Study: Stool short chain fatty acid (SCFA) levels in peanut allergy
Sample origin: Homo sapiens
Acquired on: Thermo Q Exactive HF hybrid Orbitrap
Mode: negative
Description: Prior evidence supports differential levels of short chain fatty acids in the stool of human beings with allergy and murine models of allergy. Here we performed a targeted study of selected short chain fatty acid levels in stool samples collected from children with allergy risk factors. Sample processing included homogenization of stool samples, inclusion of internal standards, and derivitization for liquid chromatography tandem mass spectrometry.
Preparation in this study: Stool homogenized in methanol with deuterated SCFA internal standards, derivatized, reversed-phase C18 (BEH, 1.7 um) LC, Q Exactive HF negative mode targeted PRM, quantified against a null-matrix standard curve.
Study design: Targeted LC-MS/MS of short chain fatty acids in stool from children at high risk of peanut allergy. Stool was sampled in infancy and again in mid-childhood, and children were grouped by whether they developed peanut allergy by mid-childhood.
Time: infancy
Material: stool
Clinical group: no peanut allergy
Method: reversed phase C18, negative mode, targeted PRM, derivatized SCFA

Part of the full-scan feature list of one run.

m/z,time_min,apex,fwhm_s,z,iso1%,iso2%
369.8614,6.28,1.4e4,66,-,-,-
199.0021,6.28,8.1e3,49,-,-,-
218.9634,6.28,7.3e3,62,-,-,-
295.8822,6.29,8.7e3,25,-,-,-
298.1049,6.29,5.4e3,2,-,-,-
294.1293,6.30,1.4e4,4,-,-,-
302.8996,6.30,2.5e4,102,-,-,-
291.1104,6.30,2.5e4,4,-,-,-
302.0787,6.30,1.4e4,3,-,-,-
348.0844,6.30,8.3e3,3,-,-,-
162.9819,6.30,5.3e3,6,-,-,-
347.1375,6.31,2.0e4,3,-,-,-
199.8992,6.31,1.4e4,2,-,-,-
320.1185,6.31,8.7e3,3,-,-,-
264.0630,6.31,1.6e4,3,-,-,-
359.0853,6.31,8.0e3,2,-,-,-
291.8656,6.31,6.9e3,40,-,-,-
218.9703,6.32,8.9e3,37,-,-,-
209.9189,6.32,6.6e3,23,-,-,-
174.9143,6.32,2.5e4,4,-,-,-
287.0791,6.32,1.9e4,3,-,-,-
180.9292,6.32,1.2e4,5,-,-,-
335.1004,6.32,9.1e3,3,-,-,-
336.1685,6.32,8.8e3,2,-,-,-
234.7616,6.32,6.7e3,14,-,-,-
196.9436,6.32,6.2e3,27,-,-,-
242.8769,6.32,6.0e3,14,-,-,-
180.8121,6.32,7.8e3,9,-,-,-
303.9324,6.32,5.7e3,4,-,-,-
189.0165,6.32,5.6e3,18,-,-,-
369.9225,6.33,5.5e3,11,-,-,-
360.9750,6.33,6.3e3,30,-,-,-
287.9132,6.33,6.3e3,32,-,-,-
421.8431,6.33,5.9e3,16,-,-,-
215.0098,6.34,2.8e4,1,-,-,-
282.0736,6.34,7.6e3,2,-,-,-
240.9030,6.34,5.9e3,14,-,-,-
309.8801,6.34,5.8e3,7,-,-,-
279.1103,6.34,1.9e4,3,-,-,-
223.9021,6.34,8.5e3,14,-,-,-
190.9750,6.35,5.5e3,1,-,-,-
392.8471,6.35,7.4e3,32,-,-,-
396.8826,6.35,5.6e3,9,-,-,-
174.9969,6.36,2.2e4,4,-,-,-
235.9908,6.36,1.5e4,3,-,-,-
334.8812,6.36,7.0e3,34,-,-,-
243.0112,6.36,6.4e3,4,-,-,-
363.8893,6.36,6.4e3,30,-,-,-
230.9000,6.36,5.5e3,2,-,-,-
482.8126,6.36,5.5e3,5,-,-,-
181.0161,6.36,1.1e4,3,-,-,-
225.9157,6.36,7.7e3,63,-,-,-
226.9005,6.36,7.5e3,2,-,-,-
207.9846,6.36,7.1e3,4,-,-,-
191.9315,6.36,2.0e4,64,-,-,-
171.0195,6.36,8.6e3,11,-,-,-
263.8898,6.36,6.4e3,30,-,-,-
400.1118,6.37,1.5e4,3,-,-,-
199.8991,6.37,1.3e4,4,-,-,-
373.0927,6.37,8.6e3,2,-,-,-
180.8127,6.37,7.4e3,11,-,-,-
245.1607,6.37,6.2e3,41,-,-,-
210.9293,6.37,6.0e3,7,-,-,-
376.1825,6.37,1.0e4,2,-,-,-
334.0664,6.37,8.4e3,3,-,-,-
159.8861,6.37,8.4e3,15,-,-,-
458.8628,6.37,6.1e3,7,-,-,-
344.9797,6.37,5.9e3,13,-,-,-
288.9151,6.37,5.8e3,4,-,-,-
237.9078,6.37,5.6e3,12,-,-,-
186.9336,6.37,5.5e3,8,-,-,-
174.9142,6.38,2.4e4,2,-,-,-
441.8935,6.38,5.9e3,7,-,-,-
220.0364,6.38,8.1e3,3,-,-,-
271.9023,6.38,6.5e3,41,-,-,-
241.8923,6.39,1.1e4,6,-,-,-
168.9056,6.39,8.2e3,5,-,-,-
348.8598,6.39,7.5e3,43,-,-,-
373.1637,6.39,6.6e3,2,-,-,-
278.9715,6.39,5.7e3,5,-,-,-
308.9075,6.39,5.6e3,4,-,-,-
235.9909,6.40,1.3e4,2,-,-,-
243.0111,6.40,6.2e3,2,-,-,-
165.9307,6.40,5.3e3,4,-,-,-
199.8993,6.40,1.3e4,2,-,-,-
216.9666,6.40,1.1e4,63,-,-,-
256.9375,6.40,5.7e3,10,-,-,-
224.0677,6.41,5.9e3,3,-,-,-
173.9257,6.41,5.5e3,9,-,-,-
174.9148,6.41,2.3e4,2,-,-,-
168.0021,6.41,1.4e4,38,-,-,-
237.9562,6.41,6.2e3,17,-,-,-
166.9427,6.41,5.9e3,13,-,-,-
249.9051,6.41,7.3e3,7,-,-,-
168.9055,6.41,6.6e3,6,-,-,-
199.0973,6.41,5.9e3,10,-,-,-
163.0394,6.42,6.4e3,25,-,-,-
155.0707,6.42,5.8e3,23,-,-,-
447.9103,6.42,5.4e3,5,-,-,-
169.0864,6.43,5.4e3,22,-,-,-
226.9005,6.43,5.5e3,2,-,-,-
398.8873,6.43,5.4e3,9,-,-,-
199.8993,6.44,1.2e4,2,-,-,-
181.0161,6.44,1.1e4,4,-,-,-
243.0111,6.44,6.7e3,8,-,-,-
305.8612,6.44,5.3e3,20,-,-,-
292.0582,6.45,1.4e4,3,-,-,-
295.9058,6.45,7.3e3,52,-,-,-
158.0145,6.45,6.7e3,39,-,-,-
199.8990,6.46,1.2e4,3,-,-,-
411.8556,6.47,8.6e3,14,-,-,-
151.0393,6.47,9.6e3,20,-,-,-
335.1005,6.47,6.1e3,2,-,-,-
189.0529,6.47,6.0e3,7,-,-,-
400.9540,6.47,5.4e3,2,-,-,-
476.9735,6.48,1.1e4,3,-,-,-
482.8783,6.48,5.6e3,7,-,-,-
400.0383,6.48,3.4e4,3,-,-,-
265.0606,6.48,2.3e4,4,-,-,-
408.9860,6.48,1.6e4,3,-,-,-
388.9283,6.48,1.6e4,4,-,-,-
390.9255,6.48,7.9e3,4,-,-,-
207.9844,6.48,6.9e3,9,-,-,-
296.8908,6.48,5.9e3,39,-,-,-
300.9197,6.48,5.8e3,10,-,-,-
384.8757,6.48,5.4e3,7,-,-,-
186.9336,6.48,5.3e3,5,-,-,-
365.8899,6.48,9.6e3,14,-,-,-
462.0092,6.48,7.8e3,3,-,-,-
349.0409,6.48,7.2e3,3,-,-,-
362.9518,6.49,2.8e4,4,-,-,-
398.9570,6.49,1.7e4,4,-,-,-
394.0213,6.49,1.6e4,3,-,-,-
322.0218,6.49,1.3e4,3,-,-,-
199.0973,6.49,6.5e3,21,-,-,-
364.9492,6.49,5.9e3,3,-,-,-
199.8992,6.49,1.2e4,3,-,-,-
180.8124,6.49,9.3e3,9,-,-,-
198.9224,6.49,6.8e3,28,-,-,-
348.0957,6.50,9.5e3,4,-,-,-
189.0166,6.50,5.4e3,4,-,-,-
215.0098,6.50,2.8e4,5,-,-,-
235.9907,6.50,1.5e4,8,-,-,-
178.9937,6.50,5.6e3,10,-,-,-
174.9966,6.51,2.3e4,8,-,-,-
181.0159,6.51,1.1e4,5,-,-,-
261.8928,6.52,8.1e3,60,-,-,-
318.9528,6.52,6.9e3,4,-,-,-
263.8899,6.52,5.3e3,3,-,-,-
267.0821,6.53,6.3e3,3,-,-,-
234.7617,6.53,5.6e3,3,-,-,-
194.9664,6.53,5.6e3,13,-,-,-
252.0993,6.53,1.0e4,4,-,-,-
168.9055,6.53,8.5e3,6,-,-,-
230.7664,6.53,7.0e3,36,-,-,-
162.9819,6.53,5.6e3,10,-,-,-
180.9292,6.53,1.1e4,3,-,-,-
489.8305,6.53,7.4e3,14,-,-,-
186.9335,6.53,5.6e3,2,-,-,-
377.8445,6.53,5.4e3,2,-,-,-
174.9142,6.54,2.4e4,3,-,-,-
235.8617,6.54,1.5e4,3,-,-,-
199.8989,6.54,1.2e4,5,-,-,-
177.9517,6.54,6.0e3,11,-,-,-
154.9275,6.54,5.8e3,18,-,-,-
206.0570,6.54,2.3e4,3,-,-,-
334.0664,6.54,7.3e3,4,-,-,-
183.9127,6.54,6.6e3,16,-,-,-
226.9005,6.54,6.1e3,14,-,-,-
271.9249,6.55,1.1e4,8,-,-,-
339.9119,6.55,8.4e3,6,-,-,-
327.8976,6.55,7.9e3,64,-,-,-
247.0227,6.55,6.6e3,3,-,-,-
169.0864,6.55,6.0e3,19,-,-,-
398.8873,6.55,5.3e3,6,-,-,-
179.0345,6.56,1.6e4,4,-,-,-
284.9548,6.56,6.1e3,10,-,-,-
180.8123,6.56,8.7e3,9,-,-,-
421.8431,6.56,6.9e3,12,-,-,-
336.0416,6.56,6.2e3,2,-,-,-
232.9870,6.56,5.6e3,18,-,-,-
354.8970,6.57,6.3e3,9,-,-,-
199.8992,6.57,1.2e4,6,-,-,-
174.9967,6.57,2.3e4,4,-,-,-
243.0109,6.57,6.3e3,4,-,-,-
249.9052,6.57,5.9e3,6,-,-,-
235.9906,6.58,1.5e4,4,-,-,-
181.0159,6.58,1.1e4,4,-,-,-
310.0510,6.58,7.9e3,3,-,-,-
278.9715,6.58,6.6e3,24,-,-,-
317.8927,6.58,5.3e3,6,-,-,-
409.1374,6.58,2.1e4,3,-,-,-
197.9228,6.59,6.9e3,62,-,-,-
230.9000,6.59,5.8e3,19,-,-,-
339.9115,6.59,8.1e3,4,-,-,-
340.1347,6.59,7.9e3,2,-,-,-
366.9313,6.59,6.9e3,23,-,-,-
326.8550,6.59,6.3e3,13,-,-,-
288.9014,6.59,5.6e3,5,-,-,-
212.0200,6.60,2.7e4,50,-,-,-
274.0606,6.60,1.6e4,3,-,-,-
429.8604,6.60,9.8e3,5,-,-,-
374.0589,6.60,7.5e3,2,-,-,-
155.0706,6.60,5.8e3,18,-,-,-
239.0807,6.60,8.7e3,3,-,-,-
405.1038,6.60,6.3e3,2,-,-,-
345.8649,6.60,5.7e3,3,-,-,-
292.9872,6.61,1.5e4,65,-,-,-
352.0770,6.61,1.2e4,3,-,-,-
383.0066,6.61,8.2e3,2,-,-,-
193.9264,6.61,7.2e3,35,-,-,-
197.0429,6.61,6.9e3,18,-,-,-
400.1118,6.61,1.4e4,3,-,-,-
402.8995,6.61,5.9e3,16,-,-,-
276.0575,6.62,6.7e3,2,-,-,-
270.9490,6.62,5.3e3,4,-,-,-
373.0928,6.62,6.9e3,2,-,-,-
290.9497,6.62,6.1e3,11,-,-,-
222.8859,6.62,6.1e3,33,-,-,-
234.7616,6.63,5.9e3,8,-,-,-
355.8939,6.63,5.5e3,17,-,-,-
447.9104,6.63,6.8e3,6,-,-,-
173.1179,6.63,6.4e3,16,-,-,-
401.8830,6.63,5.4e3,3,-,-,-
174.9960,6.64,2.3e4,2,-,-,-
235.9895,6.64,1.5e4,2,-,-,-
243.0114,6.64,6.6e3,2,-,-,-
492.8066,6.64,6.4e3,31,-,-,-
482.8127,6.64,6.1e3,7,-,-,-
400.9101,6.64,5.7e3,11,-,-,-
181.9264,6.64,5.5e3,19,-,-,-
323.9098,6.64,5.4e3,20,-,-,-
165.9309,6.64,5.4e3,5,-,-,-
481.8776,6.64,5.3e3,8,-,-,-
339.9117,6.65,7.9e3,4,-,-,-
211.0462,6.65,7.9e3,3,-,-,-
249.0323,6.65,1.2e4,2,-,-,-
309.9639,6.66,1.4e4,3,-,-,-
215.0097,6.66,2.2e4,2,-,-,-
315.0953,6.66,5.6e3,3,-,-,-
374.9072,6.67,2.1e4,101,-,-,-
235.9907,6.67,1.5e4,6,-,-,-
181.0160,6.67,1.1e4,6,-,-,-
243.0106,6.67,6.4e3,4,-,-,-
401.9263,6.67,1.1e4,40,-,-,-
266.1151,6.67,9.9e3,3,-,-,-
365.8899,6.67,8.5e3,7,-,-,-
267.8484,6.67,7.2e3,60,-,-,-
207.9842,6.67,6.8e3,14,-,-,-
250.8844,6.67,6.7e3,41,-,-,-
254.9418,6.67,6.1e3,11,-,-,-
299.1154,6.68,9.9e3,3,-,-,-
249.9051,6.68,5.7e3,12,-,-,-
186.9336,6.68,5.5e3,5,-,-,-
475.8607,6.68,7.2e3,11,-,-,-
380.9235,6.68,6.0e3,8,-,-,-
204.9367,6.68,6.0e3,27,-,-,-
323.9388,6.69,7.4e3,19,-,-,-
288.9151,6.69,5.4e3,7,-,-,-
280.0580,6.70,1.3e4,3,-,-,-
237.9077,6.70,5.5e3,11,-,-,-
199.8991,6.70,1.1e4,3,-,-,-
168.9055,6.70,6.7e3,7,-,-,-
163.0394,6.70,6.2e3,10,-,-,-
180.8130,6.71,8.6e3,5,-,-,-
235.9625,6.71,7.1e3,15,-,-,-
363.8765,6.71,6.7e3,8,-,-,-
391.8886,6.71,6.0e3,3,-,-,-
243.1239,6.71,5.8e3,12,-,-,-
396.8826,6.71,5.5e3,13,-,-,-
377.8445,6.71,5.4e3,9,-,-,-
238.0471,6.72,1.2e4,3,-,-,-
180.8123,6.72,8.6e3,17,-,-,-
325.9070,6.72,6.5e3,25,-,-,-
276.9223,6.73,5.8e3,6,-,-,-
282.8801,6.73,5.7e3,3,-,-,-
217.8655,6.73,2.8e4,61,-,-,-
174.9961,6.73,2.3e4,3,-,-,-
385.2240,6.73,1.1e4,3,-,-,-
186.9336,6.73,7.0e3,6,-,-,-
414.8908,6.73,6.1e3,14,-,-,-
423.2123,6.73,5.6e3,2,-,-,-
386.2319,6.73,3.3e4,3,1,24,-
424.2058,6.73,8.1e3,3,-,-,-
463.8968,6.73,7.0e3,19,-,-,-
489.8720,6.73,6.8e3,12,-,-,-
272.9447,6.73,6.7e3,16,-,-,-
243.0104,6.73,5.6e3,4,-,-,-
197.0429,6.74,6.0e3,10,-,-,-
422.2086,6.74,2.2e4,2,-,-,-
295.9058,6.74,7.7e3,8,-,-,-
363.8892,6.74,5.8e3,7,-,-,-
418.8467,6.74,5.6e3,3,-,-,-
427.1526,6.75,1.4e4,2,-,-,-
339.9125,6.75,9.9e3,6,-,-,-
481.8775,6.75,6.3e3,8,-,-,-
348.8598,6.75,6.1e3,13,-,-,-
410.8133,6.75,5.5e3,5,-,-,-
469.9139,6.75,5.5e3,3,-,-,-
364.1570,6.76,1.0e4,2,-,-,-
264.0631,6.76,1.9e4,3,-,-,-
271.0505,6.76,6.6e3,5,-,-,-
277.0674,6.76,1.2e4,5,-,-,-
319.1053,6.76,1.2e4,3,-,-,-
342.8255,6.76,6.0e3,21,-,-,-
183.9127,6.76,5.9e3,4,-,-,-
237.9562,6.76,5.4e3,4,-,-,-
160.8414,6.77,1.5e4,23,-,-,-
292.1309,6.77,1.3e4,3,-,-,-
265.8514,6.77,1.1e4,62,-,-,-
168.9197,6.77,6.6e3,29,-,-,-
246.8865,6.77,5.5e3,6,-,-,-
199.8992,6.77,1.3e4,6,-,-,-
196.8847,6.77,5.6e3,14,-,-,-
283.9297,6.77,5.3e3,7,-,-,-
337.1161,6.78,7.0e3,2,-,-,-
234.7615,6.78,6.4e3,2,-,-,-
263.8898,6.78,5.6e3,16,-,-,-
189.0529,6.79,6.1e3,19,-,-,-
232.9870,6.79,6.6e3,5,-,-,-
174.9967,6.80,2.2e4,4,-,-,-
181.0159,6.80,1.1e4,3,-,-,-
243.0111,6.80,6.1e3,3,-,-,-
207.9845,6.80,5.9e3,4,-,-,-
475.8608,6.80,5.7e3,8,-,-,-
469.9139,6.80,5.6e3,5,-,-,-
354.8978,6.80,5.9e3,12,-,-,-
396.8825,6.80,5.4e3,6,-,-,-
315.0589,6.82,1.5e4,3,-,-,-
187.9415,6.82,1.4e4,134,-,-,-
357.1212,6.82,8.0e3,3,-,-,-
487.1706,6.82,1.8e4,3,-,-,-
196.9467,6.82,1.0e4,18,-,-,-
333.8953,6.82,8.2e3,3,-,-,-
250.8878,6.82,7.2e3,49,-,-,-
489.8304,6.82,5.7e3,6,-,-,-
291.8656,6.82,5.6e3,6,-,-,-
472.1596,6.82,8.8e3,3,-,-,-
287.9131,6.83,6.9e3,13,-,-,-
165.0299,6.83,1.2e4,3,-,-,-
421.8430,6.83,6.0e3,11,-,-,-
240.9250,6.83,5.4e3,2,-,-,-
235.9919,6.84,1.3e4,1,-,-,-
320.0506,6.84,1.1e4,4,-,-,-
173.9257,6.84,6.8e3,22,-,-,-
209.9189,6.84,5.6e3,3,-,-,-
233.0680,6.84,9.5e3,2,-,-,-
220.9129,6.84,6.3e3,50,-,-,-
325.1180,6.85,3.1e4,3,-,-,-
244.9398,6.85,9.4e3,60,-,-,-
415.8675,6.85,8.6e3,7,-,-,-
199.8993,6.85,1.2e4,4,-,-,-
166.9263,6.86,2.7e4,2,-,-,-
207.0603,6.86,1.3e4,3,-,-,-
178.0253,6.86,6.1e3,4,-,-,-
483.8549,6.86,5.7e3,3,-,-,-
278.0786,6.86,1.2e4,2,-,-,-
332.9226,6.87,1.7e4,2,-,-,-
376.9044,6.87,9.4e3,4,-,-,-
293.0309,6.87,2.9e4,6,-,-,-
355.8559,6.87,7.8e3,5,-,-,-
159.9787,6.88,2.1e4,12,-,-,-
487.9855,6.89,3.0e4,4,-,-,-
359.0355,6.89,2.6e4,5,-,-,-
169.0915,6.89,2.0e4,4,-,-,-
313.0011,6.89,2.9e4,5,-,-,-
424.0197,6.89,2.5e4,5,-,-,-
356.0321,6.89,2.4e4,5,-,-,-
174.9958,6.89,2.4e4,7,-,-,-
482.1285,6.89,2.3e4,4,-,-,-
308.9168,6.89,1.8e4,10,-,-,-
324.0841,6.89,1.4e4,3,-,-,-
415.9861,6.90,2.7e4,5,-,-,-
349.0797,6.90,2.7e4,4,-,-,-
327.9218,6.90,2.6e4,170,-,-,-
160.9754,6.90,2.5e4,4,-,-,-
311.0815,6.90,2.2e4,5,-,-,-
235.9901,6.90,1.9e4,6,-,-,-
369.9062,6.90,1.8e4,52,-,-,-
326.0914,6.90,1.7e4,3,-,-,-
359.1039,6.90,1.6e4,5,-,-,-
264.0632,6.90,1.4e4,3,-,-,-
153.0521,6.91,3.3e4,5,-,-,-
317.0252,6.91,2.3e4,5,-,-,-
224.9213,6.91,2.2e4,7,-,-,-
277.0972,6.91,1.9e4,5,-,-,-
240.9289,6.91,3.1e4,170,-,-,-
211.0918,6.91,2.9e4,4,-,-,-
289.1207,6.91,2.7e4,4,-,-,-
264.9348,6.91,2.1e4,10,-,-,-
252.0752,6.91,1.8e4,4,-,-,-
379.9226,6.91,1.3e4,8,-,-,-
251.0072,6.91,1.2e4,4,-,-,-
174.9144,6.92,2.7e4,10,-,-,-
244.9480,6.92,2.2e4,38,-,-,-
250.9650,6.92,2.0e4,7,-,-,-
354.0327,6.92,2.0e4,5,-,-,-
182.9212,6.92,3.0e4,5,-,-,-
339.9665,6.92,2.9e4,7,-,-,-
349.9955,6.92,2.5e4,6,-,-,-
